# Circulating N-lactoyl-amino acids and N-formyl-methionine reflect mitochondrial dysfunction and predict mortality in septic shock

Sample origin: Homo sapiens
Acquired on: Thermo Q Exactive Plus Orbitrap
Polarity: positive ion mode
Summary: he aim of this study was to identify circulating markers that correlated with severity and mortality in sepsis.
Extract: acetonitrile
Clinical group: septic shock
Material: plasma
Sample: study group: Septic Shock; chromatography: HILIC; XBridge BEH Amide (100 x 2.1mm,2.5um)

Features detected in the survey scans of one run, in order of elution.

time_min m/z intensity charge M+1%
3.07 121.065 1.9e5 - -
3.07 105.034 8.3e4 - -
3.07 246.108 7.8e4 - -
3.07 259.075 7.6e4 - -
3.07 145.076 7.2e4 - -
3.07 235.129 7.1e4 - -
3.07 296.104 6.9e4 - -
3.09 724.450 2.6e5 - -
3.09 339.133 1.8e5 1 25
3.09 181.061 1.2e5 - -
3.09 104.992 1.1e5 - -
3.09 308.184 6.7e4 - -
3.09 586.359 6.5e4 - -
3.11 311.131 1.1e6 1 20
3.11 370.096 7.6e5 1 22
3.11 503.653 2.9e5 3 92
3.11 685.255 1.9e5 1 39
3.11 342.214 1.4e5 - -
3.11 137.039 1.3e5 - -
3.11 200.054 1.2e5 - -
3.11 174.103 9.9e4 - -
3.11 126.066 9.6e4 - -
3.11 305.197 6.8e4 - -
3.11 188.176 6.3e4 - -
3.13 175.002 7.3e5 - -
3.13 295.066 5.4e5 - -
3.13 490.160 3.7e5 - -
3.13 484.212 1.5e5 - -
3.13 181.010 1.4e5 - -
3.13 138.074 1.2e5 - -
3.13 262.012 8.9e4 - -
3.15 138.043 5.4e5 - -
3.15 273.084 3.4e5 - -
3.15 504.322 1.5e5 - -
3.15 402.285 1.2e5 - -
3.17 396.162 6.4e5 - -
3.17 462.230 6.3e5 1 31
3.17 341.211 5.7e5 - -
3.17 360.274 5.4e5 1 24
3.17 518.329 3.2e5 3 84
3.17 248.058 2.6e5 - -
3.17 533.004 2.5e5 - -
3.17 138.055 2.0e5 - -
3.17 296.164 1.9e5 - -
3.17 254.175 1.4e5 - -
3.17 790.489 1.4e5 2 120
3.17 485.147 9.4e4 - -
3.17 110.035 7.8e4 - -
3.17 195.099 7.4e4 - -
3.19 257.113 1.1e6 1 15
3.19 113.034 6.4e5 - -
3.19 360.166 5.2e5 - -
3.19 137.051 3.3e5 - -
3.19 158.118 2.3e5 - -
3.19 562.354 2.3e5 3 87
3.19 746.463 2.2e5 2 88
3.19 446.202 2.2e5 - -
3.19 724.952 1.8e5 - -
3.19 467.181 1.5e5 - -
3.19 768.476 1.4e5 2 133
3.19 812.502 1.2e5 - -
3.19 306.169 1.2e5 - -
3.21 547.680 2.6e5 3 54
3.21 577.365 1.4e5 - -
3.21 314.115 1.4e5 - -
3.23 397.244 4.5e5 - -
3.23 274.201 3.3e5 - -
3.23 533.339 2.2e5 - -
3.23 507.160 1.2e5 - -
3.23 92.037 1.1e5 - -
3.25 445.199 8.8e5 - -
3.25 152.022 6.1e5 - -
3.25 307.065 5.6e5 - -
3.25 759.286 4.6e5 1 37
3.25 155.093 2.4e5 - -
3.25 194.006 1.5e5 - -
3.25 297.122 1.4e5 - -
3.27 226.082 9.5e5 - -
3.27 302.196 5.1e5 - -
3.27 577.029 3.7e5 - -
3.27 99.043 3.2e5 - -
3.27 170.092 3.0e5 - -
3.27 258.108 2.3e5 - -
3.27 256.300 2.1e5 - -
3.27 400.269 2.0e5 - -
3.27 86.070 2.0e5 - -
3.27 591.706 1.2e5 3 132
3.27 359.261 9.8e4 - -
3.29 112.050 5.7e5 - -
3.29 86.071 4.5e5 - -
3.29 371.166 3.3e5 - -
3.29 102.066 2.2e5 - -
3.29 104.107 2.2e5 - -
3.29 484.289 9.9e4 - -
3.31 114.075 8.3e5 - -
3.31 114.081 8.0e5 - -
3.31 114.077 4.6e5 - -
3.31 71.048 1.6e5 - -
3.33 279.131 4.6e5 - -
3.33 114.039 2.0e5 - -
3.35 425.189 4.7e5 1 26
3.35 153.058 2.8e5 - -
3.35 200.074 2.5e5 - -
3.35 80.948 2.4e5 - -
3.35 370.208 2.1e5 - -
3.35 114.199 1.7e5 - -
3.37 255.145 4.4e5 - -
3.37 114.085 3.9e5 - -
3.37 356.192 2.3e5 - -
3.37 137.084 1.8e5 - -
3.37 533.325 1.0e5 - -
3.37 188.071 9.6e4 - -
3.39 484.082 5.1e5 1 27
3.39 506.158 3.4e5 1 26
3.39 167.070 1.5e5 - -
3.39 426.321 8.2e4 - -
3.41 180.088 9.5e5 - -
3.41 272.185 5.1e5 - -
3.41 475.171 2.7e5 1 32
3.41 167.045 2.3e5 - -
3.41 201.102 1.6e5 - -
3.41 220.136 1.4e5 - -
3.41 100.112 1.4e5 - -
3.41 479.228 8.5e4 - -
3.41 662.060 8.5e4 - -
3.41 210.133 8.0e4 - -
3.41 759.573 6.8e4 - -
3.41 248.128 6.4e4 - -
3.43 229.082 6.6e5 1 11
3.43 554.143 4.8e5 1 26
3.43 181.061 4.4e5 - -
3.43 156.077 3.7e5 - -
3.43 157.061 2.5e5 - -
3.43 211.071 2.5e5 - -
3.43 97.028 2.2e5 - -
3.43 269.074 2.1e5 - -
3.43 121.040 1.2e5 - -
3.43 186.185 1.1e5 - -
3.43 585.270 9.3e4 - -
3.43 346.204 7.8e4 - -
3.45 257.149 8.1e5 1 13
3.45 251.102 6.4e5 1 13
3.45 133.049 3.4e5 - -
3.45 169.061 1.2e5 - -
3.45 346.259 6.9e4 - -
3.45 286.127 6.8e4 - -
3.47 100.112 1.1e6 - -
3.47 201.087 1.1e6 1 11
3.47 263.103 2.4e5 1 16
3.47 278.069 9.2e4 - -
3.47 83.085 8.1e4 - -
3.47 138.074 7.6e4 - -
3.47 182.117 7.5e4 - -
3.47 306.125 6.2e4 - -
3.49 116.107 7.2e5 - -
3.49 376.096 4.8e5 1 17
3.49 111.055 3.9e5 - -
3.49 91.054 3.8e5 - -
3.49 139.050 3.4e5 - -
3.49 125.163 3.2e5 - -
3.49 259.092 2.9e5 - -
3.49 334.092 2.5e5 1 23
3.49 127.073 2.3e5 - -
3.49 159.051 1.3e5 - -
3.49 318.227 1.2e5 - -
3.49 232.027 1.1e5 - -
3.49 233.128 8.7e4 - -
3.49 122.023 8.3e4 - -
3.49 88.063 7.5e4 - -
3.51 224.128 1.9e5 - -
3.51 200.128 1.1e5 - -
3.51 223.071 9.8e4 - -
3.51 149.071 8.8e4 - -
3.51 128.143 8.1e4 - -
3.51 269.149 7.3e4 - -
3.51 665.245 6.3e4 - -
3.53 171.088 3.5e5 - -
3.53 485.147 2.9e5 1 31
3.53 583.323 1.8e5 - -
3.53 402.285 1.6e5 - -
3.53 603.292 1.3e5 - -
3.53 143.081 1.2e5 - -
3.53 601.334 1.2e5 - -
3.53 447.092 1.1e5 - -
3.53 404.301 8.3e4 - -
3.53 600.283 8.1e4 - -
3.53 621.302 6.4e4 - -
3.55 199.082 1.1e6 1 7
3.55 377.145 9.3e5 1 20
3.55 583.255 7.2e5 1 36
3.55 133.032 4.5e5 - -
3.55 454.222 2.3e5 1 27
3.55 206.102 2.0e5 - -
3.55 240.071 1.6e5 - -
3.55 581.307 1.5e5 - -
3.55 285.026 1.2e5 - -
3.55 102.128 9.9e4 - -
3.55 339.047 8.9e4 - -
3.55 110.071 8.4e4 - -
3.55 188.092 8.1e4 - -
3.55 103.021 7.8e4 - -
3.55 599.319 7.4e4 - -
3.55 277.143 7.3e4 - -
3.55 609.363 7.2e4 - -
3.55 300.142 6.8e4 - -
3.55 616.720 6.4e4 - -
3.57 126.066 1.1e6 1 5
3.57 154.072 3.3e5 - -
3.57 258.170 2.6e5 - -
3.57 581.239 1.0e5 - -
3.57 207.049 1.0e5 - -
3.57 182.052 8.1e4 - -
3.57 115.021 6.5e4 - -
3.57 582.245 6.4e4 - -
3.59 298.114 6.3e5 1 12
3.59 160.133 2.6e5 - -
3.59 485.268 2.5e5 - -
3.59 231.112 2.2e5 - -
3.59 244.093 2.1e5 - -
3.59 206.045 1.5e5 - -
3.59 230.046 1.0e5 - -
3.59 374.253 9.0e4 - -
3.59 718.058 8.9e4 - -
3.61 336.053 1.2e6 - -
3.61 182.067 8.2e5 - -
3.61 342.044 7.4e5 - -
3.61 179.040 6.6e5 - -
3.61 283.050 3.5e5 - -
3.61 101.060 3.3e5 - -
3.61 83.049 3.2e5 - -
3.61 258.081 2.1e5 - -
3.61 528.262 2.1e5 - -
3.61 119.070 2.0e5 - -
3.61 344.041 1.9e5 - -
3.61 197.128 1.8e5 - -
3.61 128.045 1.7e5 - -
3.61 169.133 1.5e5 - -
3.61 232.043 1.4e5 - -
3.61 99.044 1.2e5 - -
3.61 289.040 1.1e5 - -
3.61 158.118 9.8e4 - -
3.61 158.081 9.8e4 - -
3.61 510.252 9.7e4 - -
3.61 205.034 9.5e4 - -
3.61 614.390 9.3e4 - -
3.61 574.242 8.3e4 - -
3.61 120.011 8.2e4 - -
3.61 223.044 8.0e4 - -
3.61 95.024 8.0e4 - -
3.61 241.054 7.9e4 - -
3.61 164.092 6.2e4 - -
3.63 454.292 5.5e5 1 30
3.63 147.065 5.3e5 - -
3.63 227.175 4.8e5 1 14
3.63 369.129 4.0e5 1 16
3.63 442.059 3.9e5 - -
3.63 450.321 3.8e5 - -
3.63 167.091 3.7e5 - -
3.63 284.095 3.5e5 - -
3.63 226.107 3.5e5 - -
3.63 254.102 3.4e5 - -
3.63 478.197 3.3e5 1 28
3.63 129.055 3.3e5 - -
3.63 458.347 3.1e5 1 40
3.63 259.104 2.2e5 - -
3.63 467.348 2.1e5 - -
3.63 225.123 1.7e5 - -
3.63 533.238 1.5e5 - -
3.63 553.058 1.5e5 - -
3.63 219.076 1.2e5 - -
3.63 113.071 9.9e4 - -
3.63 79.006 9.8e4 - -
3.63 552.260 9.6e4 - -
3.63 208.097 7.1e4 - -
3.63 127.075 6.6e4 - -
3.65 444.056 1.1e6 - -
3.65 100.050 8.5e5 - -
3.65 391.053 8.4e5 - -
3.65 448.050 8.0e5 - -
3.65 177.043 7.4e5 - -
3.65 393.050 6.3e5 - -
3.65 459.081 4.1e5 1 28
3.65 287.044 3.7e5 - -
3.65 148.043 3.1e5 - -
3.65 552.059 2.4e5 - -
3.65 464.191 2.1e5 - -
3.65 320.014 1.9e5 - -
3.65 550.062 1.6e5 - -
3.65 660.063 1.3e5 - -
3.65 344.243 1.2e5 - -
3.65 79.450 8.6e4 - -
3.65 176.071 7.2e4 - -
3.65 184.118 6.2e4 - -
3.67 171.076 8.9e5 - -
3.67 83.060 6.7e5 - -
3.67 285.047 5.9e5 - -
3.67 501.053 5.8e5 - -
3.67 101.071 5.4e5 - -
3.67 219.113 5.2e5 - -
3.67 497.059 4.9e5 - -
3.67 92.057 4.7e5 - -
3.67 378.177 4.2e5 - -
3.67 395.047 3.8e5 - -
3.67 150.055 3.4e5 - -
3.67 450.047 3.3e5 - -
3.67 707.075 3.1e5 - -
3.67 613.283 2.9e5 - -
3.67 102.055 2.8e5 - -
3.67 220.097 2.5e5 - -
3.67 412.305 2.4e5 - -
3.67 181.038 2.2e5 - -
3.67 544.311 2.0e5 - -
3.67 721.054 2.0e5 - -
3.67 554.056 1.9e5 1 51
3.67 107.049 1.7e5 - -
3.67 495.062 1.6e5 - -
3.67 524.304 1.4e5 - -
3.67 551.061 1.3e5 - -
3.67 605.062 1.3e5 - -
3.67 170.045 1.2e5 - -
3.67 253.133 1.1e5 - -
3.67 159.076 1.0e5 - -
3.67 452.044 8.9e4 - -
3.67 142.061 8.5e4 - -
3.67 874.072 8.4e4 - -
3.69 158.154 1.0e6 - -
3.69 341.086 9.3e5 1 28
3.69 504.301 7.2e5 - -
3.69 719.057 6.9e5 - -
3.69 499.056 6.8e5 - -
3.69 126.022 3.9e5 - -
3.69 301.139 3.8e5 1 20
3.69 165.055 3.5e5 - -
3.69 389.056 3.5e5 - -
3.69 127.050 3.1e5 - -
3.69 630.421 2.9e5 1 48
3.69 503.050 2.9e5 - -
3.69 404.101 2.7e5 - -
3.69 383.331 2.6e5 1 39
3.69 359.097 2.5e5 - -
3.69 323.076 2.4e5 - -
3.69 319.128 2.3e5 - -
3.69 548.327 2.2e5 - -
3.69 370.063 2.1e5 - -
3.69 166.086 1.9e5 - -
3.69 319.165 1.9e5 - -
3.69 76.039 1.9e5 - -
3.69 607.058 1.9e5 - -
3.69 168.032 1.8e5 - -
3.69 302.103 1.8e5 - -
3.69 275.185 1.7e5 - -
3.69 658.065 1.5e5 - -
3.69 79.228 1.3e5 - -
3.69 141.999 1.2e5 - -
3.69 303.232 1.1e5 - -
3.69 120.081 1.0e5 - -
3.69 657.265 9.2e4 - -
3.69 239.164 8.7e4 - -
3.69 554.143 8.7e4 - -
3.69 505.048 8.2e4 - -
3.69 123.080 7.6e4 - -
3.69 355.071 7.0e4 - -
3.69 97.065 7.0e4 - -
3.70 224.092 1.1e6 - -
3.70 183.065 9.8e5 1 10
3.70 204.087 8.1e5 - -
3.70 182.081 7.7e5 - -
3.70 114.091 5.6e5 - -
3.70 301.118 5.3e5 1 19
3.70 202.053 5.0e5 - -
3.70 114.055 4.6e5 - -
3.70 217.107 4.5e5 - -
3.70 358.113 4.1e5 - -
3.70 447.092 4.1e5 - -
3.70 186.076 4.1e5 - -
3.70 144.065 3.8e5 - -
3.70 178.086 3.6e5 - -
3.70 389.268 3.2e5 - -
3.70 600.337 3.2e5 - -
3.70 139.063 2.9e5 - -
3.70 168.065 2.8e5 - -
3.70 259.050 2.5e5 - -
3.70 160.097 2.4e5 - -
3.70 111.044 2.2e5 - -
3.70 694.383 2.0e5 - -
3.70 157.061 2.0e5 - -
3.70 139.075 1.9e5 - -
3.70 271.060 1.9e5 - -
3.70 124.039 1.9e5 - -
3.70 365.320 1.8e5 - -
3.70 376.123 1.8e5 - -
3.70 271.128 1.7e5 - -
3.70 199.144 1.6e5 - -
3.70 123.055 1.6e5 - -
3.70 198.043 1.6e5 - -
3.70 207.113 1.5e5 - -
3.70 146.081 1.5e5 - -
3.70 335.123 1.4e5 - -
3.70 141.066 1.3e5 - -
3.70 145.032 1.3e5 - -
